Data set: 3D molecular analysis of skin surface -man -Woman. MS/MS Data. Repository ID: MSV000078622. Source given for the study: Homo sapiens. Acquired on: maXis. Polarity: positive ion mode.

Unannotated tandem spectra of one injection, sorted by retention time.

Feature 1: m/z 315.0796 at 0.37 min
315.0795|100; 166.0843|70; 297.0661|49; 132.0527|47; 269.0887|47; 179.0674|45; 221.0513|43; 148.9880|41; 212.1481|40; 237.9586|40; 248.8966|40; 260.0899|40; 121.0824|39; 182.0812|39

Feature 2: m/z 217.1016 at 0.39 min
217.1003|100; 176.0368|15; 201.1173|14; 115.0839|14; 121.0539|14; 139.1364|14; 171.0242|14; 176.0841|14; 131.0165|13; 146.9931|13; 116.0680|13; 176.1159|13; 120.0750|12; 202.1073|12

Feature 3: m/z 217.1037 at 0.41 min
217.1023|100; 116.0701|19; 201.1183|14; 79.0961|10; 111.9332|9; 141.0608|9; 173.1263|9; 177.0068|8; 195.9700|7; 201.0086|7; 202.9909|7; 95.0094|7; 174.9924|7; 100.9900|7

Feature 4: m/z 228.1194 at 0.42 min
228.1168|100; 115.0838|22; 120.0769|21; 192.0753|20; 196.8485|19; 209.0061|19; 130.9983|18; 167.0694|17; 181.1051|17; 103.0504|16; 116.0680|16; 199.0015|16; 201.0167|16; 104.0041|15

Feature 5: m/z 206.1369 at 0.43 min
206.1375|100; 170.1172|26; 95.0463|18; 166.0843|18; 188.1301|18; 197.0664|17; 160.0616|16; 172.0668|16; 103.1292|16; 124.0723|15; 118.1506|14; 142.1193|14; 154.1427|14; 158.8905|14

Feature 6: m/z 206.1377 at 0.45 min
206.1376|100; 188.1257|12; 166.9627|6; 132.0986|6; 176.8932|5; 193.0476|5; 91.0839|5; 129.1101|5; 196.0315|5; 138.1125|5; 75.0793|5; 186.0856|5; 189.1303|4; 122.1491|4

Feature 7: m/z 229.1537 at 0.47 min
229.1522|100; 227.0636|47; 117.9582|41; 158.0038|38; 227.1046|38; 151.0405|33; 116.0650|31; 167.0695|31; 135.1096|30; 145.0406|30; 163.0490|29; 226.1489|29; 111.8491|28; 121.0562|28

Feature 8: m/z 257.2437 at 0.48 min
239.1478|100; 200.0051|36; 159.1089|29; 231.0140|29; 237.2225|28; 142.9343|28; 255.1138|28; 145.1004|26; 97.9888|24; 239.0159|24; 122.8804|23; 240.1523|23; 133.0816|22; 182.9928|22

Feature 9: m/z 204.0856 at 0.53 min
188.0674|100; 185.0797|43; 160.9694|28; 113.9616|25; 187.9771|25; 197.0190|25; 109.0590|23; 146.0537|21; 117.0651|21; 169.0728|21; 92.9547|20; 162.0721|20; 118.0641|20; 202.0421|19

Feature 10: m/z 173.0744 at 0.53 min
173.0763|100; 144.0428|51; 149.0124|42; 159.0701|41; 109.1047|37; 124.1100|35; 127.0762|35; 152.0203|34; 129.9981|33; 134.0361|33; 157.0111|32; 131.0348|31; 139.0707|31; 115.0668|30

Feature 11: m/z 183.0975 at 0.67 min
181.0744|100; 141.9595|57; 183.0938|46; 97.9631|26; 146.9520|26; 138.0258|24; 124.0456|24; 142.9532|18

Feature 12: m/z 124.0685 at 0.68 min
122.0777|100; 122.0967|40; 122.0170|37; 117.0735|37; 104.0975|22; 104.0102|18

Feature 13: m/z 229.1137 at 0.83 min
229.1153|100; 183.1114|95; 118.0821|40; 184.1135|36; 183.1328|31; 186.9552|31; 198.9999|28; 125.0518|26; 169.0934|26; 179.0675|26; 182.0437|26; 157.1020|25; 151.0379|24; 168.9692|24

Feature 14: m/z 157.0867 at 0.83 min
120.0292|100; 139.0739|98; 128.9428|82; 116.9703|73; 145.0597|55

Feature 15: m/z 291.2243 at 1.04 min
160.1307|100; 142.1266|33; 127.0987|32; 103.0505|31; 228.1525|31; 289.3096|31; 120.0162|28; 208.8998|28; 273.2148|26; 128.9790|25; 271.1855|25; 251.1088|24; 113.9743|24; 273.2507|24

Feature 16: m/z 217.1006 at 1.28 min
217.0986|100; 199.0945|44; 164.9810|40; 173.0003|39; 198.9064|35; 188.9197|33; 141.0846|30; 174.9901|28; 199.9434|27; 152.9617|26; 183.1034|20

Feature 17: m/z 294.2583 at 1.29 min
160.1320|100; 247.0918|19; 221.9698|18; 235.0424|18; 292.0921|17; 137.1064|16; 183.1087|16; 248.1252|16; 161.1348|16; 237.0756|16; 119.9051|14; 292.1975|14; 177.0839|11

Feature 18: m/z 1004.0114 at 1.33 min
943.9927|100; 944.9796|47; 946.9742|45; 510.5060|42; 220.0704|37; 776.5303|36; 945.0045|36; 946.0007|34; 450.8948|33; 767.7546|32; 796.8416|32; 635.1623|30; 815.3680|30; 532.9734|27

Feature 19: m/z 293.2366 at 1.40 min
160.1346|100; 159.1241|94; 214.9168|84; 142.1207|79; 102.0851|77; 269.1086|73; 235.1003|71; 161.1337|68; 160.0618|58; 123.9638|56; 128.9587|56; 188.9853|56; 181.0812|52; 245.1156|48

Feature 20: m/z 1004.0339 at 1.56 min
943.9947|100; 944.9989|78; 872.0069|50; 668.9162|45; 831.9933|42; 939.8286|41; 893.9154|40; 943.8961|40; 900.1379|39; 735.7332|38; 590.8740|34; 487.2957|32; 728.9852|31; 680.4379|28

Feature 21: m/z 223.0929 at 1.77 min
223.0946|100; 165.9308|39; 153.9898|34; 164.0953|32; 130.0640|30; 162.1103|28; 161.0049|25; 207.1349|24; 207.1721|23; 221.0813|20; 154.1899|13

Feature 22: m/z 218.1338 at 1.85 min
183.1008|100; 144.0751|96; 85.0083|52; 168.9153|47; 184.1039|47; 215.0337|46; 167.1044|43; 145.0867|41; 164.9607|33; 128.9769|24; 188.8679|16

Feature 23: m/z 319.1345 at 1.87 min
319.1301|100; 225.1148|43; 188.1246|41; 134.0570|39; 217.8883|37; 238.0818|35; 119.0806|34; 98.9724|29; 302.0215|28; 284.1609|27; 251.9960|25; 219.1381|23; 99.0378|22; 292.0956|21

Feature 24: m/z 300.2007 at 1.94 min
283.1703|100; 133.0817|73; 198.1017|52; 222.9997|51; 217.0078|48; 136.0830|47; 241.0912|38; 120.0533|36; 177.9960|36; 137.0551|35; 210.8951|35; 257.2321|35; 195.0298|29; 235.0881|26

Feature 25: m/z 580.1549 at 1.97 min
119.1544|100; 409.1042|43; 163.0339|38; 138.0307|34; 426.3364|32; 383.0981|31; 227.9663|30; 523.2643|28; 203.0933|26; 365.9838|25; 217.0137|25; 262.9707|25; 454.1247|24; 135.0380|22

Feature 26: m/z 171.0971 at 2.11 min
171.1001|100; 169.0429|57; 131.0919|43; 168.9485|42; 110.0109|40; 141.0492|33; 155.0684|33; 132.0049|32; 111.0025|32; 124.0148|31; 143.9737|31; 142.9749|27; 167.1120|25; 112.0070|24

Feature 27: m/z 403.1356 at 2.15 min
403.1378|100; 344.1177|45; 274.1795|27; 230.1017|24; 123.0394|23; 228.9861|23; 357.0206|22; 185.0827|21; 262.0261|21; 250.9483|20; 338.7124|19; 200.8704|18; 259.2342|18; 287.1646|17

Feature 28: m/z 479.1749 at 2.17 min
281.1006|100; 227.0917|97; 185.0800|72; 209.0803|67; 251.0864|59; 311.1139|59; 163.0601|54; 228.0837|54; 197.0794|53; 126.8612|52; 182.0521|51; 204.0845|43; 184.0749|41; 189.0457|39

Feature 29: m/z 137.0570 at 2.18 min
137.0563|100; 122.0305|33; 121.0401|33; 122.9997|25; 120.9732|19

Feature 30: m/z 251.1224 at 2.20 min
251.1244|100; 212.9870|22; 223.0059|19; 143.0916|18; 140.0395|18; 232.0742|17; 211.0687|16; 144.0072|15; 249.1075|15; 163.9781|14; 206.1194|14; 161.1413|14; 233.0787|13; 249.0384|13

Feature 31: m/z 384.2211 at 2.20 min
367.2004|100; 359.7028|38; 325.2787|36; 331.1771|35; 261.1249|33; 358.0516|32; 343.1231|31; 368.2015|30; 252.1445|30; 227.0359|29; 265.7308|27; 123.0063|24; 231.1171|24; 342.2302|24

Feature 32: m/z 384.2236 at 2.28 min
367.1945|100; 323.1631|23; 368.1944|22; 99.0398|19; 357.0920|19; 225.0761|15; 110.0673|15; 369.2058|14; 151.0895|14; 259.0644|13; 367.0736|13; 78.9299|13; 176.1266|13; 222.9850|12

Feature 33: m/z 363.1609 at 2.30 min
363.1593|100; 167.0663|34; 333.1275|22; 252.0876|20; 315.1971|18; 318.0689|18; 352.1378|18; 305.1630|17; 149.0976|15; 163.0238|15; 319.2768|14; 255.0728|14; 265.1082|14; 314.1028|14

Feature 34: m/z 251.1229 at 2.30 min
251.1246|100; 187.1405|23; 220.0764|22; 173.0108|21; 175.0401|21; 219.0973|21; 232.0711|18; 174.8927|18; 195.1188|18; 249.1092|18; 93.0681|17; 177.0548|17; 107.0648|16; 111.0403|14

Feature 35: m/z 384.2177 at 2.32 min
367.1953|100; 368.2069|90; 99.0417|48; 157.9815|44; 153.1538|40; 338.0937|39; 266.8739|36; 358.0403|36; 369.1966|36; 384.2182|34; 327.2233|33; 341.1781|33; 297.0893|32; 151.0944|30

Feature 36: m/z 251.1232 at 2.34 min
251.1223|100; 215.0277|14; 204.0702|13; 139.0779|12; 123.0085|11; 235.1248|11; 174.0017|10; 192.1364|10; 170.0733|9; 208.0782|9; 145.1222|9; 218.1028|8; 205.0236|7; 186.1210|6

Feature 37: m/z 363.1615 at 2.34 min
363.1640|100; 191.0676|14; 250.1859|14; 213.1554|14; 167.0622|13; 168.0756|12; 241.0172|12; 300.9399|12; 285.2623|11; 355.0416|11; 123.0394|11; 346.7918|11; 322.2278|10; 195.0604|10

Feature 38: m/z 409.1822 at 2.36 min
409.1844|100; 391.1919|37; 199.0975|36; 300.0707|27; 305.1666|25; 282.0816|24; 350.2509|23; 169.0524|23; 178.1131|22; 185.9908|20; 205.0494|19; 156.8953|19; 341.2480|18; 137.0576|18

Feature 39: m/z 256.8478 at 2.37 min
213.0753|100; 193.1391|45; 222.0829|45; 255.1285|40; 201.0736|37; 191.1089|35; 215.0308|35; 95.9684|34; 223.1337|34; 249.1484|32; 135.0774|31; 233.2581|29; 196.9802|28; 89.0349|26

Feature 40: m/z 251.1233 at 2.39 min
251.1248|100; 114.0892|15; 233.1152|13; 242.1339|13; 211.9225|12; 249.1075|12; 155.0611|12; 183.1008|12; 189.0840|12; 207.9032|12; 191.0649|10; 75.8869|9; 139.0123|9; 144.0598|9

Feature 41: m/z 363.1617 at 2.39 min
363.1580|100; 305.1006|42; 304.0829|35; 273.0406|30; 175.0113|29; 167.0684|26; 161.0605|24; 148.0401|24; 211.0543|23; 265.1407|22; 196.0819|21; 163.0721|19; 166.0873|19; 275.0469|18

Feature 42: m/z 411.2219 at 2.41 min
411.2199|100; 131.0669|28; 409.1943|26; 175.0955|22; 395.2287|16; 392.2868|15; 307.1653|14; 367.1880|14; 99.0406|13; 131.0828|13; 354.1273|13; 252.1003|12; 247.1576|12; 276.1470|11

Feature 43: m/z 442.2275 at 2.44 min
425.1980|100; 405.1734|87; 197.1199|79; 217.1194|77; 337.0700|77; 411.9552|77; 239.1425|74; 366.2735|74; 295.1545|73; 371.2414|71; 408.1832|71; 409.2132|71; 440.2005|71; 230.9387|69

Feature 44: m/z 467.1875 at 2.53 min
467.1884|100; 166.0514|11; 194.0584|9; 294.6829|9; 442.1693|9; 281.1298|9; 461.7051|8; 319.1632|8; 449.2064|8; 133.0841|8; 180.0812|7; 107.0669|7; 268.0750|7; 275.1129|7

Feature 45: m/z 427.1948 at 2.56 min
411.2236|100; 265.1448|55; 214.0921|31; 421.0157|28; 412.2234|27; 266.1495|24; 392.1686|23; 187.1079|23; 267.1504|23; 425.0721|22; 185.0719|21; 349.0898|21; 411.1800|21; 225.1000|20

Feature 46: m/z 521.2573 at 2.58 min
521.2602|100; 359.8651|29; 351.1399|27; 512.2746|27; 378.0436|26; 518.2645|26; 518.1740|24; 179.0651|23; 227.8612|23; 327.1225|23; 512.9370|23; 489.4993|23; 230.0896|22; 269.1250|22

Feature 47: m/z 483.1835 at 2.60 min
483.1830|100; 470.2188|13; 137.0565|12; 155.0733|9; 315.1155|8; 123.0394|8; 233.0786|8; 265.0919|8; 397.1377|8; 235.1206|8; 443.1906|8; 255.0893|7; 272.0974|7; 275.0599|7

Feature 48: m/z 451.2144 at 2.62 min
451.2149|100; 345.1114|17; 185.0041|15; 151.1115|14; 449.2609|14; 279.1478|13; 181.0465|13; 338.6757|13; 369.0206|13; 206.0707|12; 204.1299|12; 191.0703|11; 439.0195|11; 299.0476|10

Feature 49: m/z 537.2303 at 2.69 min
537.2326|100; 535.2339|26; 343.1161|8; 351.0369|8; 133.0611|7; 325.1207|7; 337.1064|7; 297.1475|7; 181.0547|7; 534.4813|7; 106.0253|7; 251.1185|7; 443.1278|7; 246.1355|6

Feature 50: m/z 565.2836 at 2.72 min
565.2809|100; 563.2150|17; 525.7984|8; 329.1880|8; 109.0279|8; 391.1143|8; 324.0665|7; 494.6906|7; 434.1792|7; 143.1153|7; 389.1671|7; 218.1086|7; 133.0794|6; 257.1364|6

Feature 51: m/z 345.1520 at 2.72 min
345.1505|100; 291.1044|25; 211.0785|24; 329.1011|23; 310.1439|19; 343.1842|18; 178.0724|17; 162.8332|16; 151.0381|16; 137.0560|16; 247.9998|16; 260.1224|15; 183.1599|14; 279.1577|14

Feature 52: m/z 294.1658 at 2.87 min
294.1640|100; 197.1055|96; 279.1365|92; 219.1173|82; 160.1323|55; 261.1335|54; 241.1314|51; 122.0634|49; 175.0937|49; 272.1537|47; 163.0910|44; 133.0823|42; 283.1804|39; 239.1473|31

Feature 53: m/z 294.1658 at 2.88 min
197.1069|100; 175.0920|98; 219.1226|96; 166.0885|75; 279.1383|71; 144.0730|60; 294.1674|50; 223.8207|46; 209.1000|42; 166.2025|41; 188.1027|41; 283.1737|38; 132.0757|37; 285.1586|37

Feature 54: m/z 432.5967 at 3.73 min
243.1490|100; 265.1733|93; 177.1111|77; 221.1335|75; 199.1236|58; 124.0814|53; 133.0835|50; 188.1028|38; 191.1227|34; 175.0849|33; 236.1055|33; 266.0715|33; 417.2347|33; 117.0975|32

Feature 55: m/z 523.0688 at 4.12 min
221.1375|100; 133.0829|98; 521.3030|85; 243.1467|84; 199.1203|78; 265.1624|71; 175.0945|70; 117.0888|56; 309.1877|56; 177.1116|52; 370.7275|43; 324.1883|41; 124.0800|40; 368.2182|39

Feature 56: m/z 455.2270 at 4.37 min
455.2268|100; 221.1367|64; 177.1135|61; 146.0916|58; 239.1207|56; 133.0820|47; 453.6756|37; 190.1198|36; 453.2426|34; 279.0715|31; 266.1624|31; 168.1015|30; 229.7487|30; 190.7872|30

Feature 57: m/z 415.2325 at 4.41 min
415.2321|100; 397.2187|16; 171.1015|15; 306.0951|10; 227.1206|10; 228.1315|9; 386.1226|9; 394.1174|8; 119.0849|8; 252.1158|8; 311.1293|8; 322.0669|8; 371.2295|8; 399.1865|8

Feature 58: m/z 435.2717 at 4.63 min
435.2763|100; 433.2455|31; 245.1373|18; 147.9819|13; 404.7367|11; 342.4068|10; 249.1514|10; 321.9278|10; 399.2425|10; 267.1145|10; 143.0439|9; 169.0626|9; 432.9363|9; 227.1212|8

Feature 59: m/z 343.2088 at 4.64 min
240.2278|100; 343.2082|38; 174.0620|23; 171.0766|19; 284.3018|17; 341.2993|17; 143.0035|17; 109.0944|16; 199.0945|16; 279.1877|15; 341.1486|15; 289.1711|14; 320.6722|13; 263.0579|13

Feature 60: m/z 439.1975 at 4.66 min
437.2217|100; 301.1783|77; 317.2143|73; 289.2153|69; 195.2440|67; 437.1662|64; 289.1442|60; 436.2726|60; 387.2422|59; 377.8542|56; 405.2936|55; 109.0945|53; 173.0763|53; 235.0822|53
